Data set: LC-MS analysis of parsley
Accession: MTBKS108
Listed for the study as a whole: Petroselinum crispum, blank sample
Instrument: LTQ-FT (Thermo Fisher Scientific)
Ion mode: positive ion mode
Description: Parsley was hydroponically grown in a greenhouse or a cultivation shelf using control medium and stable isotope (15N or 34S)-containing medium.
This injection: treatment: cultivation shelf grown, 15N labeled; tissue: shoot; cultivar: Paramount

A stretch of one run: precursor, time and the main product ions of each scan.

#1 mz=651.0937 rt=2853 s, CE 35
picco 271.1235: 999
picco 433.2028: 53
picco 475.2657: 39
picco 519.1354: 646
picco 565.0845: 64

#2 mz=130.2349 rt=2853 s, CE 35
picco 83.9439: 814
picco 110.0278: 691
picco 112.0543: 999
picco 118.9307: 631

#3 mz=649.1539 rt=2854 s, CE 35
picco 617.4601: 331
picco 620.3166: 155
picco 621.4530: 999

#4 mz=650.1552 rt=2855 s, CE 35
picco 574.3208: 999

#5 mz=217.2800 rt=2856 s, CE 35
picco 138.8711: 671
picco 202.1109: 753
picco 202.9307: 999

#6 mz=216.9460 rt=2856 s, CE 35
picco 121.0792: 999
picco 188.9139: 856

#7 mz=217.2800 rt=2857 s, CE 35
picco 199.3562: 999
picco 203.1941: 900

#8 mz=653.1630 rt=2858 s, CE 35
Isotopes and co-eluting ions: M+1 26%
picco 271.1234: 999
picco 272.1259: 909
picco 273.0677: 147
picco 433.1978: 32
picco 434.1785: 61
picco 476.1844: 58
picco 519.3565: 318
picco 520.2045: 919
picco 521.2463: 225
picco 566.1779: 103

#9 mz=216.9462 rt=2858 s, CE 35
picco 174.8145: 999
picco 201.9679: 669

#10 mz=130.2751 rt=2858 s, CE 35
picco 74.0578: 999
picco 83.8701: 848

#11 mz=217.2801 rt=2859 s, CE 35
picco 198.9709: 999

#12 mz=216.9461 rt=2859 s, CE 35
picco 145.2080: 846
picco 199.0875: 999

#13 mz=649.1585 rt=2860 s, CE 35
picco 620.4363: 999

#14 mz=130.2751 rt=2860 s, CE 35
picco 74.0087: 999

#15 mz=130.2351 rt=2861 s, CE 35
picco 69.9873: 999
picco 74.0965: 733
picco 83.9873: 836
picco 88.8936: 820

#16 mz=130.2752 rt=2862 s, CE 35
picco 71.8797: 281
picco 74.0673: 999
picco 83.9506: 781
picco 85.8112: 438
picco 89.0587: 489

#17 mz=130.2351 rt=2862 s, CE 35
picco 73.8478: 999
picco 101.7930: 239

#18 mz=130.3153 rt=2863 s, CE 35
picco 74.0612: 999
picco 85.8107: 180

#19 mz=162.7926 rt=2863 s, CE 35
picco 82.9818: 212
picco 104.7151: 383
picco 131.0925: 999
picco 135.1901: 804

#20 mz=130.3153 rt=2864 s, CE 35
picco 73.9588: 445
picco 83.9912: 999
picco 111.8894: 378

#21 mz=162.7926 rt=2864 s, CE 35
picco 120.9948: 919
picco 135.1845: 999

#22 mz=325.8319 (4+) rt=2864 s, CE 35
picco 186.1195: 931
picco 278.8858: 932
picco 297.1861: 737
picco 297.8728: 933
picco 343.1131: 999

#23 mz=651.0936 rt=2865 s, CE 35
picco 271.0923: 999
picco 433.1296: 50
picco 475.2072: 39
picco 519.1193: 626
picco 565.1130: 58

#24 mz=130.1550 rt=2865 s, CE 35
picco 83.9003: 999
picco 89.2368: 885
picco 101.9319: 664

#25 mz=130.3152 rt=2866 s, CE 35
picco 73.9233: 999
picco 101.7973: 559
picco 112.2407: 691

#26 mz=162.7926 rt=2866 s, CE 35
picco 148.2049: 999

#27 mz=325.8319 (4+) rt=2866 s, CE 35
picco 268.1951: 999
picco 342.9537: 842

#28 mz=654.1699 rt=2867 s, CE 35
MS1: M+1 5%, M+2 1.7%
picco 271.0900: 995
picco 272.0932: 999
picco 273.0592: 691
picco 274.1726: 223
picco 519.1413: 130
picco 520.3096: 417
picco 521.1899: 802
picco 522.1775: 646
picco 567.1780: 83
picco 568.2144: 64

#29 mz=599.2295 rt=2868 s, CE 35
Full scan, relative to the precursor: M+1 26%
picco 253.1094: 122
picco 271.1971: 147
picco 417.2805: 303
picco 435.2158: 999
picco 453.3089: 175
picco 455.1474: 31
picco 555.4294: 51

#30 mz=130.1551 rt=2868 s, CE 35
picco 73.9504: 999
picco 83.9215: 527
picco 88.8565: 320

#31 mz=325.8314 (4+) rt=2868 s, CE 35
picco 169.0584: 944
picco 214.1871: 999

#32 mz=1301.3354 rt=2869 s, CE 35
picco 1242.3496: 999

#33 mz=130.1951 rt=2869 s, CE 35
picco 74.1367: 603
picco 84.0186: 999

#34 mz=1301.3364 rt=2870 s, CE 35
picco 804.4534: 483
picco 1005.5231: 625
picco 1270.1473: 999

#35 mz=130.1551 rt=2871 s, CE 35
picco 73.9490: 999
picco 83.9293: 395
picco 98.2517: 125
picco 112.0058: 219

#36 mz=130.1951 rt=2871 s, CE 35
picco 73.8347: 999
picco 83.7762: 916
picco 88.9092: 263
picco 111.9515: 634

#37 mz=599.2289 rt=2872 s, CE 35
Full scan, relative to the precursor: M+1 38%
picco 253.1882: 108
picco 271.2146: 131
picco 417.3066: 319
picco 435.2139: 999
picco 453.2716: 139
picco 555.3034: 53

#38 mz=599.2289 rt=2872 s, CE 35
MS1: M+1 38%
picco 253.2116: 95
picco 271.1933: 129
picco 417.3308: 266
picco 418.3079: 70
picco 435.2824: 999
picco 436.2670: 220
picco 453.2729: 148
picco 454.3004: 40
picco 555.3190: 43

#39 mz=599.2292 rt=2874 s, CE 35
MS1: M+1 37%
picco 253.1543: 112
picco 271.2025: 167
picco 272.2106: 52
picco 417.2935: 264
picco 418.2986: 169
picco 435.2603: 999
picco 436.2327: 594
picco 453.2764: 173
picco 454.3375: 88
picco 555.3448: 49

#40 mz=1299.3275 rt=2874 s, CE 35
picco 831.5778: 999
picco 883.4249: 662
picco 1151.0688: 739
picco 1169.3999: 669
picco 1283.3885: 661

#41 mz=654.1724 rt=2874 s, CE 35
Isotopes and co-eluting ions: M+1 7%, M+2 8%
picco 271.0888: 844
picco 272.0775: 999
picco 273.0747: 628
picco 274.0561: 309
picco 435.2132: 58
picco 519.1641: 100
picco 520.1679: 314
picco 521.1682: 648
picco 522.2165: 735
picco 568.2003: 114

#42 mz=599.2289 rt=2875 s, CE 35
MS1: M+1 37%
picco 253.1792: 98
picco 271.2180: 134
picco 417.3163: 276
picco 418.3052: 60
picco 435.2989: 999
picco 436.2271: 190
picco 453.2801: 150
picco 454.3000: 40
picco 555.3542: 51

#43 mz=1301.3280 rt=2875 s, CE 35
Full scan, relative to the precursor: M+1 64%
picco 651.0170: 515
picco 796.9631: 999
picco 1225.8381: 850
picco 1242.8831: 458

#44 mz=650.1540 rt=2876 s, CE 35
picco 369.8377: 999
picco 492.2560: 980

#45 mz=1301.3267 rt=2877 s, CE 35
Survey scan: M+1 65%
picco 519.4211: 416
picco 651.3064: 999
picco 652.4457: 243
picco 1020.1350: 242
picco 1025.0725: 225
picco 1222.4148: 352

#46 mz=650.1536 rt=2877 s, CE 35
picco 412.1816: 999

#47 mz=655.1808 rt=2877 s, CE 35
picco 271.0816: 999
picco 272.1866: 950
picco 273.1454: 899
picco 274.1271: 500
picco 275.1680: 81
picco 520.3265: 164
picco 521.1462: 580
picco 522.2336: 588
picco 523.2471: 975
picco 637.6187: 49

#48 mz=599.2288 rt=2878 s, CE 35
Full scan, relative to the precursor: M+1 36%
picco 271.2519: 86
picco 272.2700: 85
picco 417.2685: 117
picco 418.2114: 240
picco 419.3320: 143
picco 435.2498: 517
picco 436.2405: 999
picco 437.3153: 628
picco 454.2837: 248
picco 455.3179: 157

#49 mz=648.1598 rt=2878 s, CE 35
picco 603.3685: 999
picco 631.7390: 959

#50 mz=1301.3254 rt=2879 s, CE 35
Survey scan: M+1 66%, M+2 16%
picco 651.5313: 999
picco 652.3339: 281
picco 1201.9320: 144
picco 1228.8943: 267
picco 1262.4163: 254
picco 1271.3928: 267

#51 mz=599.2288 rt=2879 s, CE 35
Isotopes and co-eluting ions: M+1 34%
picco 271.1565: 105
picco 272.1810: 92
picco 417.2281: 119
picco 418.2922: 209
picco 419.2939: 168
picco 435.2484: 379
picco 436.2759: 999
picco 437.2834: 528
picco 454.4186: 192
picco 455.3641: 101

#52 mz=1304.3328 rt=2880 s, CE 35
picco 1260.4857: 876
picco 1286.4856: 999

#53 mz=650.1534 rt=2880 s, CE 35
picco 285.1786: 647
picco 411.2390: 346
picco 518.4554: 412
picco 570.1498: 513
picco 591.2757: 347
picco 631.3734: 999

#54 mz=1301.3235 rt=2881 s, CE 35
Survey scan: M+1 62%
picco 519.3211: 999
picco 652.3431: 789
picco 841.6932: 929
picco 906.2550: 790
picco 1119.1989: 650
picco 1244.0491: 998
picco 1248.5251: 931
picco 1258.4449: 650

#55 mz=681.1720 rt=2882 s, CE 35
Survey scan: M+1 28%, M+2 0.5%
picco 286.1199: 90
picco 301.1426: 999
picco 463.0820: 56
picco 505.1348: 38
picco 549.1599: 511
picco 595.1263: 78

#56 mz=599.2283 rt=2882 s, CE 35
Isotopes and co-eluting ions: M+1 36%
picco 253.0914: 145
picco 254.1537: 128
picco 417.2765: 133
picco 418.2604: 296
picco 419.2335: 183
picco 435.3821: 540
picco 436.2606: 999
picco 437.2635: 637
picco 454.3477: 273
picco 455.2698: 130

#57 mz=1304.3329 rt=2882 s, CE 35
picco 653.5365: 466
picco 1150.9888: 557
picco 1304.3177: 999

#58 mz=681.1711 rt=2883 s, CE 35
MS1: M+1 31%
picco 286.1322: 94
picco 301.1534: 999
picco 463.2403: 54
picco 505.2506: 36
picco 549.1915: 496
picco 595.1249: 72

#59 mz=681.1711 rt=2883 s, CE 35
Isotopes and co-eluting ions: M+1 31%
picco 286.1147: 86
picco 301.1641: 999
picco 302.1406: 83
picco 463.1254: 50
picco 505.2084: 42
picco 549.1459: 552
picco 550.2276: 64
picco 595.1047: 85

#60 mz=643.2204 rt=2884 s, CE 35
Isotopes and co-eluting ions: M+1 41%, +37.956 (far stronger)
picco 187.0220: 32
picco 291.2772: 37
picco 297.2343: 652
picco 315.1802: 241
picco 461.2451: 273
picco 479.2332: 999
picco 497.3490: 184
picco 597.2969: 111
picco 599.2377: 129
picco 625.4511: 54

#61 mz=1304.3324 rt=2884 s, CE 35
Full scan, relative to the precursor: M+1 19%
picco 727.3925: 999
picco 952.0981: 666
picco 1285.4989: 602

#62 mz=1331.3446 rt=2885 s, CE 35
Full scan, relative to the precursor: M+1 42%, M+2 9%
picco 1331.1493: 999

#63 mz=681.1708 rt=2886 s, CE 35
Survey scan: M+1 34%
picco 286.1818: 117
picco 287.1144: 70
picco 301.1195: 999
picco 302.1658: 786
picco 303.1163: 619
picco 465.2807: 68
picco 549.1423: 121
picco 550.1507: 289
picco 551.1736: 986
picco 597.1845: 179

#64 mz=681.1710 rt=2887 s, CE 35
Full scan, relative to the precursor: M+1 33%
picco 286.1951: 87
picco 301.1689: 999
picco 302.1977: 52
picco 463.1006: 50
picco 505.1932: 40
picco 549.1559: 527
picco 550.2159: 41
picco 595.0685: 91

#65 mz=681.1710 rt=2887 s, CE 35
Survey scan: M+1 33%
picco 286.0717: 99
picco 287.1245: 60
picco 288.1676: 63
picco 301.1186: 999
picco 302.1468: 719
picco 303.1403: 619
picco 549.2543: 162
picco 550.3059: 287
picco 551.2038: 709
picco 597.2271: 122

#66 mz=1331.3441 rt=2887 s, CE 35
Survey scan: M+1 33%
picco 961.7271: 999
picco 1025.5498: 670

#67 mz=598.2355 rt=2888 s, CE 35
picco 269.8646: 66
picco 411.3860: 36
picco 416.3781: 159
picco 434.3187: 999
picco 452.3185: 316
picco 455.3224: 110
picco 554.3625: 95
picco 583.0853: 74

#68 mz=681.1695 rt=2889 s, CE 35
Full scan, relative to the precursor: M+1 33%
picco 286.0363: 73
picco 287.0884: 65
picco 301.1468: 999
picco 302.1022: 668
picco 303.1027: 555
picco 465.2450: 61
picco 549.1879: 119
picco 550.2905: 352
picco 551.2169: 685
picco 597.1046: 109

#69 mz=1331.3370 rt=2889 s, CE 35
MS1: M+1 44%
picco 903.4357: 999

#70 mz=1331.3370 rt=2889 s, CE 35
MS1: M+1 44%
picco 1260.6643: 999

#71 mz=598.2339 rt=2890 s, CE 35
picco 252.1772: 135
picco 270.1906: 121
picco 408.2766: 42
picco 416.2645: 296
picco 434.2650: 999
picco 452.3680: 204
picco 455.2055: 47
picco 554.3012: 89

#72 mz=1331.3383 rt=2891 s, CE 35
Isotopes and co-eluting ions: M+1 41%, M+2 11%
picco 731.1309: 764
picco 810.8525: 478
picco 1151.4296: 999
picco 1233.5333: 593
picco 1246.2971: 591

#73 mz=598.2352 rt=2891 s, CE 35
picco 252.1924: 61
picco 270.1574: 141
picco 416.3568: 238
picco 434.3180: 999
picco 452.1958: 224
picco 455.3992: 44
picco 536.4071: 42
picco 554.3820: 76

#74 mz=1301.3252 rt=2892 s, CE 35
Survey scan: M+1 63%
picco 593.6854: 910
picco 1129.0146: 999

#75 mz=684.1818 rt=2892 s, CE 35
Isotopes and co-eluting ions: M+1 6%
picco 287.1506: 92
picco 301.1371: 999
picco 302.1229: 986
picco 303.1755: 811
picco 304.2581: 154
picco 549.2109: 141
picco 550.1759: 258
picco 551.2133: 837
picco 552.1512: 348
picco 597.1820: 161

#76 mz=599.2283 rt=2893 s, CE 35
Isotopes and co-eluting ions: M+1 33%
picco 253.1321: 170
picco 271.1319: 139
picco 417.2208: 295
picco 435.2090: 999
picco 453.2958: 117
picco 555.3664: 41

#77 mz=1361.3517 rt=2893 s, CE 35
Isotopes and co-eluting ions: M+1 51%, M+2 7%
picco 735.9735: 999
picco 1332.1249: 380

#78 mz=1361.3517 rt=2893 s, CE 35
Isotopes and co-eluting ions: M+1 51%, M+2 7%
picco 953.8320: 999
picco 1097.3441: 619
picco 1198.6277: 836
picco 1228.3641: 564

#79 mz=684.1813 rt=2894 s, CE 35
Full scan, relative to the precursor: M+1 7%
picco 286.1440: 95
picco 301.1650: 999
picco 302.1335: 915
picco 303.1289: 781
picco 304.1603: 120
picco 549.2153: 148
picco 550.1852: 261
picco 551.1655: 965
picco 552.1809: 236
picco 597.2384: 138

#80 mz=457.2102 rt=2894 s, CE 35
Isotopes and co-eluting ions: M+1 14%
picco 209.2090: 335
picco 276.9483: 67
picco 303.0472: 67
picco 305.0133: 464
picco 313.1903: 82
picco 398.1910: 120
picco 413.2886: 416
picco 427.4309: 74
picco 439.2687: 999
picco 440.6625: 67

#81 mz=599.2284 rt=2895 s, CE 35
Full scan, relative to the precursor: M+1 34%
picco 253.0852: 176
picco 271.1784: 131
picco 417.2295: 307
picco 435.2186: 999
picco 453.2920: 118
picco 455.2036: 34
picco 555.4305: 43

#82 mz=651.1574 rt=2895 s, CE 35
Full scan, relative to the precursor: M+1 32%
picco 271.1058: 999
picco 433.1364: 60
picco 475.1722: 31
picco 519.1382: 639
picco 565.1960: 59

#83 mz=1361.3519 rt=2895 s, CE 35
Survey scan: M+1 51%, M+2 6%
picco 761.6401: 999

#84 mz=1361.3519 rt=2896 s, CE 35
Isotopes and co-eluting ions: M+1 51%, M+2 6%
picco 710.1475: 999

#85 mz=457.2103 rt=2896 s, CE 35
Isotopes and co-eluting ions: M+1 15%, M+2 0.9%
picco 191.1402: 136
picco 209.0670: 292
picco 303.1896: 37
picco 305.0901: 151
picco 403.1973: 46
picco 413.2511: 49
picco 421.0491: 92
picco 439.0882: 999

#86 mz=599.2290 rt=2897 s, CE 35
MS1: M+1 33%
picco 253.0971: 189
picco 271.1910: 130
picco 417.2020: 308
picco 435.2159: 999
picco 453.1984: 123
picco 455.2556: 30
picco 555.3094: 37

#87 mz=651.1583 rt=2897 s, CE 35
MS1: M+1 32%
picco 271.1173: 999
picco 433.1011: 54
picco 475.2410: 37
picco 519.2144: 622
picco 565.1173: 55

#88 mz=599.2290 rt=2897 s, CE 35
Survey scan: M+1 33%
picco 253.1567: 165
picco 271.2014: 116
picco 417.2867: 280
picco 418.3003: 51
picco 435.2791: 999
picco 436.2684: 140
picco 453.2378: 110
picco 555.3145: 38

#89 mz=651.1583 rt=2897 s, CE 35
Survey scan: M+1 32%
picco 271.1385: 999
picco 433.2674: 48
picco 475.2775: 37
picco 519.1714: 681
picco 565.0798: 67

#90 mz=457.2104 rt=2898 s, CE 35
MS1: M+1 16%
picco 191.2194: 315
picco 209.0638: 260
picco 305.0280: 155
picco 379.1232: 38
picco 413.2985: 113
picco 421.0668: 153
picco 439.1461: 999

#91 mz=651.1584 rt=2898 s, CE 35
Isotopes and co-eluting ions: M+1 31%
picco 271.0986: 999
picco 433.2442: 53
picco 475.2612: 34
picco 519.1230: 649
picco 565.1802: 60

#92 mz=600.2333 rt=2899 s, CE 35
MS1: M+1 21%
picco 253.1898: 190
picco 271.2348: 116
picco 417.3079: 270
picco 418.2882: 60
picco 435.2735: 999
picco 436.2563: 185
picco 453.2793: 118
picco 454.2997: 32
picco 455.2112: 34
picco 555.3591: 39

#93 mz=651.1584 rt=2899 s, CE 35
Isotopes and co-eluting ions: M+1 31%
picco 271.1010: 999
picco 433.1871: 48
picco 475.2336: 38
picco 519.1526: 687
picco 565.1378: 70

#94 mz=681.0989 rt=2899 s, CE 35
picco 286.0995: 88
picco 301.1307: 999
picco 463.2214: 56
picco 505.2366: 37
picco 549.1564: 495
picco 595.1968: 80

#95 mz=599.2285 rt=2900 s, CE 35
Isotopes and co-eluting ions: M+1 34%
picco 253.1952: 208
picco 271.2100: 118
picco 417.3036: 271
picco 418.3141: 60
picco 435.2867: 999
picco 436.2186: 204
picco 453.3049: 129
picco 454.3171: 33
picco 455.2418: 35
picco 555.3409: 38

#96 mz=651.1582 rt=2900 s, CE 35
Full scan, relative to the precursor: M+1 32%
picco 271.1155: 999
picco 433.1647: 51
picco 475.2692: 39
picco 519.1682: 705
picco 565.0968: 69

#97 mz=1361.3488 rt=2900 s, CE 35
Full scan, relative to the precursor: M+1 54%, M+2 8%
picco 682.3427: 999

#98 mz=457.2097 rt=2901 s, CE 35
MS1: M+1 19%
picco 191.1224: 52
picco 192.1224: 162
picco 276.8781: 32
picco 305.1570: 30
picco 336.0662: 50
picco 422.1417: 357
picco 430.2375: 57
picco 440.1456: 999
picco 441.3201: 86

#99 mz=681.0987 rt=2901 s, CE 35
picco 286.1353: 91
picco 301.1230: 999
picco 463.1191: 52
picco 505.2233: 38
picco 549.1645: 495
picco 595.1844: 81

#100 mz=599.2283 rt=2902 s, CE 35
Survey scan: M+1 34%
picco 253.1082: 222
picco 254.1620: 193
picco 417.2541: 131
picco 418.2406: 289
picco 419.3295: 172
picco 435.2270: 449
picco 436.2244: 999
picco 437.2361: 678
picco 454.2838: 186
picco 455.3007: 173

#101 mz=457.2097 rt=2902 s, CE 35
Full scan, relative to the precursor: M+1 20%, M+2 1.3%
picco 191.1227: 139
picco 192.1115: 81
picco 193.2277: 48
picco 296.1894: 31
picco 413.0113: 33
picco 414.7893: 30
picco 415.4307: 35
picco 422.1706: 83
picco 440.1004: 999

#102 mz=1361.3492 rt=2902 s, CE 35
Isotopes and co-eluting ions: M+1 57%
picco 548.9688: 433
picco 681.1845: 623
picco 1230.3638: 717
picco 1345.1410: 999

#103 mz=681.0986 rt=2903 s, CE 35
picco 286.1376: 95
picco 301.1252: 999
picco 463.1448: 51
picco 505.1410: 39
picco 549.1588: 518
picco 595.1141: 72

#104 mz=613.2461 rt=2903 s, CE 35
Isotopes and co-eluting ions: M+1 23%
picco 285.1969: 33
picco 431.2898: 153
picco 449.3608: 999
picco 455.2457: 35
picco 467.3507: 62
picco 569.4363: 94

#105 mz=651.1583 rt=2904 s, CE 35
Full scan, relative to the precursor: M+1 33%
picco 271.0942: 999
picco 273.0732: 195
picco 378.7686: 149
picco 434.1985: 183
picco 469.3757: 127
picco 476.3765: 183
picco 520.2533: 214
picco 521.1062: 463
picco 635.4386: 376
picco 639.1188: 410

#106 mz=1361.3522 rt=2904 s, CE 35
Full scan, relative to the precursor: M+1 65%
picco 681.3300: 999
picco 682.2412: 213
picco 1024.1754: 160
picco 1114.2275: 241
picco 1186.4854: 131
picco 1298.2339: 163

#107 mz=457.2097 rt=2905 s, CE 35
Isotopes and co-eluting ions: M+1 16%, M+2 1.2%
picco 191.1270: 166
picco 192.1794: 141
picco 210.0064: 98
picco 396.9725: 106
picco 398.2382: 113
picco 400.3118: 114
picco 411.8248: 247
picco 422.0716: 196
picco 440.2060: 999
picco 449.0590: 120

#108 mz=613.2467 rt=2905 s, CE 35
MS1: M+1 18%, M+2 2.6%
picco 449.2863: 794
picco 569.3264: 999
picco 570.3255: 477
picco 572.0350: 480
picco 595.3940: 263

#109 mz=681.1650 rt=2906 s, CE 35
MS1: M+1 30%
picco 286.0788: 95
picco 301.1092: 999
picco 463.1943: 56
picco 505.1290: 34
picco 549.1268: 515
picco 595.0859: 70

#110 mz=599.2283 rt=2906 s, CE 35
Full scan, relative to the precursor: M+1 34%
picco 253.1753: 204
picco 254.1618: 252
picco 418.3406: 250
picco 419.3557: 211
picco 435.3433: 461
picco 436.2836: 798
picco 437.3384: 999
picco 454.3367: 266
picco 455.3572: 318
picco 557.4492: 167

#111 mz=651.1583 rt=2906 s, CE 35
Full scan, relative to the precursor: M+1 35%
picco 271.1263: 990
picco 272.0786: 999
picco 273.0634: 280
picco 337.3517: 76
picco 433.9311: 104
picco 494.3804: 158
picco 520.2076: 919
picco 521.2380: 462
picco 566.8621: 150
picco 634.3426: 121

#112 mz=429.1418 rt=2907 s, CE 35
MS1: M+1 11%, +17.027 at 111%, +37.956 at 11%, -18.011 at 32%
picco 205.0626: 563
picco 247.2607: 361
picco 272.9969: 395
picco 289.1874: 755
picco 343.1819: 679
picco 355.1049: 432
picco 375.0047: 642
picco 406.6900: 599
picco 410.4850: 754
picco 411.4432: 999

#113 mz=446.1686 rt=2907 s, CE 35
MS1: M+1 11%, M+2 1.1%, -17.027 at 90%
picco 180.9919: 640
picco 189.0282: 109
picco 205.0164: 999
picco 247.0743: 652
picco 266.1154: 107
picco 271.1046: 134
picco 289.1088: 524
picco 375.0253: 167
picco 393.0888: 725
picco 428.9143: 153

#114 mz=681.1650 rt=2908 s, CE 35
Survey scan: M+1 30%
picco 286.1964: 103
picco 301.1458: 999
picco 463.1843: 57
picco 505.2392: 36
picco 549.1537: 517
picco 595.1025: 69

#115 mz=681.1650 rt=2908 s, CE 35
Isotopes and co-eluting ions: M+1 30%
picco 286.1826: 98
picco 301.1225: 999
picco 302.2228: 88
picco 463.1017: 47
picco 505.2504: 37
picco 549.1451: 559
picco 550.1380: 72
picco 595.1012: 72

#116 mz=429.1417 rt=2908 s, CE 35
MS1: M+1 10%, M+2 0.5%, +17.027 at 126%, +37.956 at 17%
picco 142.8565: 230
picco 182.0629: 255
picco 307.1641: 256
picco 308.0988: 355
picco 370.6543: 355
picco 393.2386: 280
picco 401.2832: 483
picco 402.0884: 597
picco 410.2074: 784
picco 411.1673: 999

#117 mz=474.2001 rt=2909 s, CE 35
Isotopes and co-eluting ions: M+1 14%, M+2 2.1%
picco 139.0400: 327
picco 181.0785: 688
picco 213.1317: 641
picco 247.1397: 354
picco 283.1813: 355
picco 341.3871: 299
picco 371.0141: 328
picco 429.7142: 741
picco 456.3144: 999
picco 460.7010: 300

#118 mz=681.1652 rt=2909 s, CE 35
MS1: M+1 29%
picco 286.1659: 93
picco 301.1403: 999
picco 463.1117: 52
picco 505.2496: 37
picco 549.1572: 508
picco 595.1116: 66
